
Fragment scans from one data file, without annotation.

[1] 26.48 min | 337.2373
strong (>30%): 255.211 301.215 283.205 199.148
medium (5-30%): 256.216 185.128 119.085 302.220 145.101 213.164 159.114 131.075 157.100 157.083 173.131 105.068 171.120 147.114
